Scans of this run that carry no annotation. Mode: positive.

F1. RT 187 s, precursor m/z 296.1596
- 162.1019   14
- 278.1017   6
- 278.1775   7
- 279.1356   7
- 296.1617   1000

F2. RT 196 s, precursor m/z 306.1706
- 127.0747   9
- 262.2155   22
- 274.1428   23
- 288.1589   24
- 306.1705   1000

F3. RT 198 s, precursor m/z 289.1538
- 229.1330   7
- 257.1273   237
- 261.1609   7
- 271.1071   39
- 271.1432   12
- 289.1556   1000

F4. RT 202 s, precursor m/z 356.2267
- 74.0763   23
- 75.0155   25
- 80.8745   22
- 100.0553   25
- 101.9149   24
- 104.8918   22
- 180.0402   27
- 186.8778   24
- 302.2457   27
- 338.2000   23
- 356.2225   1000

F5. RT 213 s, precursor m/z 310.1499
- 310.0947   14
- 310.1500   1000
- 310.1997   110
- 310.2357   23

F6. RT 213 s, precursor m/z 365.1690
- 315.1322   12
- 333.1433   37
- 347.1588   86
- 365.1710   1000

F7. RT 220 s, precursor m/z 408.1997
- 72.0816   19
- 114.1019   218
- 131.1293   11
- 182.0206   24
- 250.0830   272
- 278.0773   18
- 320.1833   21
- 340.1947   10
- 349.1490   17
- 366.1786   31
- 391.1711   12
- 408.1963   1000

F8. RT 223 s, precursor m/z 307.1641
- 247.1062   8
- 261.1236   6
- 261.1586   6
- 275.1017   13
- 275.1378   61
- 289.1201   15
- 289.1534   129
- 307.1654   1000

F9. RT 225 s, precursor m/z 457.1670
- 71.9875   63
- 93.0140   65
- 111.9118   73
- 117.0035   78
- 152.0287   62
- 173.9447   69
- 182.8467   80
- 185.0293   74
- 191.0202   66
- 267.0825   179
- 290.7679   66
- 291.3023   70
- 358.2365   160
- 359.2398   670
- 382.1468   142
- 396.1601   109
- 416.8443   81
- 438.2025   134
- 457.1663   1000

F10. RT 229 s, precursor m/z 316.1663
- 288.1205   5
- 316.1637   1000

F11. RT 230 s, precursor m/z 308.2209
- 162.0906   16
- 162.1019   11
- 165.1146   10
- 180.1016   9
- 216.1015   11
- 234.1121   14
- 236.1158   10
- 244.0958   27
- 248.0918   15
- 248.1263   9
- 262.1433   14
- 263.1384   10
- 264.2307   71
- 265.2339   16
- 276.1197   75
- 277.1181   28
- 277.1526   26
- 290.1088   9
- 290.1370   250
- 290.2121   9
- 291.1408   47
- 300.1883   9
- 308.2221   1000

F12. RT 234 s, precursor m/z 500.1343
- 72.0803   34
- 114.1019   219
- 186.1341   219
- 199.1545   1000
- 213.1700   82
- 228.1935   197
- 243.1811   43
- 260.1831   139
- 273.9554   41
- 340.1955   69
- 342.0182   375
- 344.1909   35
- 500.1370   326

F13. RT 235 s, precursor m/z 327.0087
- 95.0850   39
- 157.0753   36
- 158.0832   244
- 168.1374   49
- 175.1110   40
- 193.1212   43
- 199.0970   325
- 200.1049   1000
- 203.1054   72
- 230.1173   32
- 234.1115   43
- 248.1274   81
- 253.1215   38
- 266.0999   33
- 266.1380   77
- 276.0849   53
- 276.1226   43
- 280.1535   170
- 281.1572   40
- 294.0972   79
- 294.1292   75
- 295.1296   47
- 308.1116   105
- 308.1482   120
- 308.1845   87
- 308.2184   47
- 309.1458   43
- 327.0090   542

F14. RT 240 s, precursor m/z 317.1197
- 316.1576   13
- 316.1904   111
- 316.2261   73
- 317.0368   9
- 317.0923   24
- 317.1196   1000
- 317.1497   239
- 317.1883   172
- 317.2265   45

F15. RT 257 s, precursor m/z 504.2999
- 56.0246   389
- 56.0287   968
- 56.0328   743
- 63.9251   328
- 84.1187   329
- 94.1020   428
- 96.9774   313
- 103.0549   286
- 105.8744   302
- 117.0545   544
- 133.0022   357
- 161.8926   354
- 205.7721   379
- 290.1396   979
- 300.1285   397
- 332.0565   399
- 333.1475   355
- 372.1947   361
- 395.6537   400
- 426.1630   595
- 442.1968   560
- 444.1769   792
- 468.1754   412
- 472.2048   1000
- 476.2154   356
- 486.1866   630

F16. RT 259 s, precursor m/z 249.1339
- 147.0800   156
- 161.0591   198
- 161.0705   160
- 161.0956   289
- 175.0748   281
- 175.0867   355
- 175.1106   292
- 189.0526   287
- 189.0892   831
- 189.1263   321
- 193.0986   200
- 203.0681   189
- 203.1048   383
- 204.1018   213
- 205.0850   142
- 207.1010   176
- 207.1165   165
- 217.0503   167
- 217.0983   1000
- 221.0979   416
- 221.1330   359
- 229.0654   176
- 231.0657   265
- 231.0786   221
- 231.1021   317
- 231.1392   198
- 232.0974   145
- 234.1035   142

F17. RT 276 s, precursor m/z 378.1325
- 64.9646   267
- 142.9446   274
- 158.0591   887
- 159.0623   476
- 174.8949   314
- 215.8513   283
- 217.0875   321
- 229.1195   274
- 229.1468   341
- 236.1622   270
- 241.0867   330
- 315.1255   426
- 319.1296   505
- 337.1442   338
- 346.3917   466
- 347.1180   1000
- 347.1595   706
- 361.1310   964
- 361.1732   560

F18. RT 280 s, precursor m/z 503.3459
- 168.1012   126
- 300.2325   38
- 318.2427   131
- 336.2522   1000
- 485.3340   65
- 503.3482   479

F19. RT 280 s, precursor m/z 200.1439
- 177.0693   9
- 200.1427   1000

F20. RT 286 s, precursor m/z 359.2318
- 68.8840   14
- 73.0016   15
- 96.0793   18
- 96.0942   15
- 106.8669   15
- 164.1073   25
- 178.8104   16
- 200.8348   16
- 205.1326   48
- 218.8525   16
- 219.1211   17
- 245.8878   16
- 260.0084   17
- 324.6995   18
- 359.2365   1000

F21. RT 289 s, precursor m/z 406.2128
- 216.1375   54
- 352.2290   36
- 370.2386   40
- 374.1965   53
- 388.2033   1000

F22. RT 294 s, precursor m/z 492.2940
- 95.0483   27
- 112.0745   25
- 114.0907   147
- 124.0745   29
- 137.0585   29
- 138.0907   172
- 140.1063   40
- 166.1213   37
- 208.1327   49
- 222.1472   26
- 226.1425   75
- 233.1156   82
- 247.1319   22
- 251.1261   291
- 269.1515   34
- 283.1676   25
- 287.1621   23
- 299.1627   25
- 311.1625   32
- 317.1725   41
- 325.1786   23
- 329.1739   21
- 343.1902   48
- 361.2001   67
- 438.2645   30
- 456.2719   94
- 474.2828   559
- 492.2960   1000

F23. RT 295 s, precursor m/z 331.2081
- 330.2036   136
- 330.2423   70
- 331.0530   27
- 331.1118   13
- 331.1326   11
- 331.1654   137
- 331.2073   1000
- 331.2688   8
- 331.2794   6

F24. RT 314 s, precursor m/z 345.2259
- 135.0795   25
- 176.1064   79
- 211.1101   27
- 225.0910   30
- 229.1811   37
- 239.1061   24
- 242.1167   21
- 243.1009   22
- 253.1209   27
- 257.1180   32
- 267.1016   27
- 267.1367   31
- 270.1272   38
- 271.0997   29
- 271.1289   57
- 280.1898   36
- 281.1932   140
- 285.1188   81
- 285.1501   46
- 299.1314   46
- 299.1596   44
- 313.0826   29
- 313.1171   566
- 313.1445   35
- 317.1484   64
- 327.1272   27
- 327.1577   39
- 345.2237   1000

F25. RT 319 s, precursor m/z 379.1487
- 245.0924   15
- 249.1237   18
- 253.1180   37
- 254.1009   33
- 259.1067   89
- 273.1215   13
- 275.1378   14
- 277.1164   41
- 287.1006   21
- 291.1327   375
- 301.1174   41
- 303.1327   30
- 304.1171   37
- 305.1118   44
- 309.1429   63
- 319.1274   159
- 330.0950   25
- 333.1435   28
- 337.1376   17
- 347.1227   59
- 351.1537   379
- 379.1446   1000

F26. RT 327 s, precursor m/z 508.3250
- 110.0957   72
- 290.2119   17
- 322.2385   25
- 434.3245   103
- 472.3046   82
- 490.3141   556
- 508.3294   1000

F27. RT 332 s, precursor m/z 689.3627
- 176.1064   622
- 177.1101   122
- 206.1168   68
- 234.1116   52
- 601.3459   362
- 602.3493   294
- 603.3506   64
- 689.3613   1000

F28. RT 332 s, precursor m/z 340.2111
- 52.0128   697
- 55.0601   664
- 66.0985   725
- 84.9367   761
- 119.0312   775
- 247.9980   829
- 258.8929   786
- 316.2157   1000
- 322.2039   815

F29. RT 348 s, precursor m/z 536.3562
- 59.0687   21
- 60.0442   16
- 63.9079   17
- 84.1094   19
- 96.8703   20
- 105.9115   19
- 110.0955   19
- 165.0911   20
- 166.0872   20
- 168.1022   59
- 230.0751   18
- 236.0916   36
- 239.7249   18
- 309.3284   17
- 312.8362   17
- 317.0629   39
- 317.1052   18
- 360.2267   18
- 376.1495   19
- 474.3163   33
- 488.4139   18
- 496.2113   18
- 500.3416   48
- 512.3137   17
- 517.1689   26
- 518.3464   320
- 529.0065   18
- 536.3620   1000

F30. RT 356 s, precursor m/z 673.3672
- 67.9401   41
- 92.9702   48
- 121.0854   39
- 145.0559   39
- 176.1062   697
- 177.1100   205
- 206.1161   94
- 207.1201   47
- 230.8375   45
- 234.1113   111
- 235.1137   45
- 318.9192   39
- 424.2693   42
- 432.3716   62
- 434.2059   43
- 467.5063   41
- 473.1772   43
- 507.4942   44
- 549.7935   41
- 570.2932   42
- 585.3503   329
- 586.3557   302
- 587.3548   236
- 673.3663   1000

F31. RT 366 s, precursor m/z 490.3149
- 110.0958   295
- 416.3141   125
- 454.2940   20
- 472.3040   464
- 490.3167   1000

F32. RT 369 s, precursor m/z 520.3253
- 110.0958   1000
- 520.3319   415

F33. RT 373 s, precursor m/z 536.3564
- 110.0958   235
- 430.3300   76
- 448.3402   244
- 491.3642   15
- 492.3682   31
- 500.3361   50
- 518.3450   303
- 536.3602   1000

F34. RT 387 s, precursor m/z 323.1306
- 60.0336   342
- 84.9729   413
- 115.1294   354
- 121.0641   1000
- 214.1524   364
- 221.1690   371
- 235.0686   371
- 244.8915   354
- 287.9984   661
- 311.9978   941
- 314.0125   704

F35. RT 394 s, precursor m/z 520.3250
- 110.0958   271
- 150.1268   17
- 196.0184   10
- 414.2976   78
- 432.3084   305
- 484.3078   25
- 502.3140   324
- 503.9987   10
- 520.3205   1000

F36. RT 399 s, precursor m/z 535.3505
- 264.2303   33
- 265.2339   32
- 491.3607   1000
- 517.3875   71

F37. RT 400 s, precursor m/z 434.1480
- 53.9872   827
- 89.0157   953
- 91.0210   952
- 98.9802   825
- 102.9273   827
- 107.1290   815
- 183.2019   880
- 310.9112   958
- 366.0980   987
- 367.9054   989
- 399.1024   920
- 420.2703   1000

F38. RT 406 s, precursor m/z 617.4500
- 63.0522   61
- 67.0898   60
- 107.0691   66
- 114.9930   69
- 140.8199   64
- 264.2314   109
- 290.9124   63
- 353.7375   66
- 368.8341   74
- 519.9728   70
- 599.4457   212
- 600.4421   1000
- 617.4536   268

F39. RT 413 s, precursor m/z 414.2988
- 93.0694   10
- 95.0487   18
- 96.0802   253
- 98.0959   37
- 100.0752   30
- 107.0852   9
- 109.0642   16
- 119.0851   9
- 121.1006   12
- 126.0907   21
- 131.0853   9
- 133.1005   10
- 136.0754   16
- 137.0955   13
- 145.1009   10
- 147.1161   13
- 161.1323   11
- 173.1319   19
- 187.1471   10
- 190.1219   15
- 250.1801   15
- 306.1698   10
- 320.2569   70
- 378.2773   25
- 396.1861   9
- 396.2213   9
- 396.2888   146
- 414.3014   1000

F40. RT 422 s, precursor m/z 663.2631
- 57.8904   37
- 60.0908   39
- 61.9853   38
- 86.9278   41
- 124.8337   43
- 152.1281   37
- 167.1078   39
- 229.1833   99
- 233.7537   38
- 241.1437   38
- 325.2272   43
- 355.1141   39
- 392.4843   47
- 419.1327   45
- 426.8205   39
- 476.2707   44
- 491.3608   1000
- 619.2719   554

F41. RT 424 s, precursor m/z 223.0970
- 163.0741   49
- 165.0689   58
- 169.0640   115
- 175.0527   40
- 177.0704   44
- 179.0480   91
- 181.0990   50
- 187.0534   109
- 189.0695   125
- 193.0641   256
- 195.0792   81
- 195.1164   147
- 198.0455   69
- 199.0532   86
- 203.0482   534
- 205.1009   43
- 207.0424   35
- 208.0867   73
- 208.1233   58
- 211.0536   232
- 213.0695   112
- 215.0475   37
- 217.0642   1000
- 221.0574   85

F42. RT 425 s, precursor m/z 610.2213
- 150.0901   31
- 161.0953   30
- 236.1479   251
- 464.2987   232
- 482.3091   1000
- 592.3847   37

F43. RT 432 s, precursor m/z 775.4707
- 50.9272   57
- 83.8742   55
- 95.0481   93
- 102.0663   52
- 107.8939   52
- 109.0636   54
- 116.0691   50
- 130.0161   49
- 135.1157   56
- 137.1824   52
- 161.0950   61
- 173.8823   53
- 187.0742   68
- 212.9225   50
- 235.0559   59
- 271.1890   103
- 350.7486   61
- 358.4439   48
- 386.3015   54
- 395.8630   51
- 619.6508   52
- 679.4310   193
- 697.4362   633
- 739.4583   159
- 757.4614   1000

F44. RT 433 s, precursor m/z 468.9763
- 169.0125   56
- 174.0668   119
- 175.0746   49
- 176.0782   5
- 186.0151   18
- 300.9705   11
- 324.0618   7
- 326.9502   11
- 327.0486   5
- 342.0719   12
- 468.9758   1000

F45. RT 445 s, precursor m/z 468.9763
- 169.0125   52
- 174.0668   116
- 175.0745   47
- 176.0781   5
- 186.0152   17
- 300.9704   9
- 324.0616   5
- 326.9496   11
- 342.0719   12
- 468.9758   1000

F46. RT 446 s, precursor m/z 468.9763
- 169.0126   52
- 174.0669   109
- 175.0747   43
- 186.0151   15
- 300.9705   10
- 324.0599   6
- 326.9494   12
- 327.0491   5
- 342.0728   11
- 468.9762   1000

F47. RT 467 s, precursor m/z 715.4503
- 54.9067   7
- 86.9118   7
- 155.8185   9
- 196.1688   77
- 197.1712   11
- 238.8972   7
- 266.2093   9
- 273.0872   8
- 280.9605   7
- 314.7051   7
- 322.8238   9
- 367.7335   8
- 387.2438   8
- 459.9857   8
- 460.9627   8
- 491.3468   21
- 492.3477   10
- 519.3440   15
- 540.8645   7
- 564.6647   8
- 569.3152   8
- 615.6764   11
- 645.4094   34
- 680.4343   18
- 697.4380   108
- 698.4438   138
- 715.4492   1000

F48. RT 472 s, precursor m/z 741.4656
- 66.9444   131
- 180.8647   143
- 202.0515   126
- 215.2015   139
- 564.0109   127
- 594.1618   154
- 681.4603   213
- 682.4542   352
- 725.4721   271
- 734.1736   127
- 741.4612   1000

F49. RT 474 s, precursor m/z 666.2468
- 68.9713   47
- 80.9400   48
- 177.0052   57
- 193.9024   47
- 233.0586   52
- 263.2661   55
- 308.0850   58
- 330.8701   47
- 346.9777   56
- 538.3349   1000
- 539.3449   135
- 554.4739   48

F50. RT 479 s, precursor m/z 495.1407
- 54.9251   567
- 79.0536   537
- 81.0694   460
- 91.0535   479
- 93.0693   657
- 95.0848   363
- 105.0692   543
- 107.0847   558
- 117.0690   395
- 119.0849   643
- 121.1009   351
- 127.0567   359
- 131.0849   464
- 133.1006   1000
- 135.0797   396
- 143.0521   528
- 143.0844   338
- 145.1002   622
- 147.0797   565
- 155.0517   354
- 159.1160   629
- 171.1159   505
- 173.1318   413
- 179.1060   589
- 187.0779   992
- 187.1111   352
- 213.1627   393
- 287.1998   512

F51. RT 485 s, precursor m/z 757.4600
- 85.9873   9
- 87.9657   8
- 102.0777   8
- 170.0182   10
- 208.1679   10
- 212.9122   9
- 217.8855   9
- 249.8123   9
- 308.2204   14
- 434.8272   9
- 448.8426   9
- 471.1338   8
- 480.9840   9
- 501.1356   9
- 538.9006   14
- 560.8441   10
- 570.2445   9
- 603.4022   16
- 679.4297   16
- 680.4313   15
- 697.4404   115
- 698.4395   64
- 739.4429   35
- 740.4543   40
- 757.4588   1000

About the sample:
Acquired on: Q Exactive
Sample: run type: standard
Dataset: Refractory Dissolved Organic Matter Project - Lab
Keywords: dissolved organic matter
Accession: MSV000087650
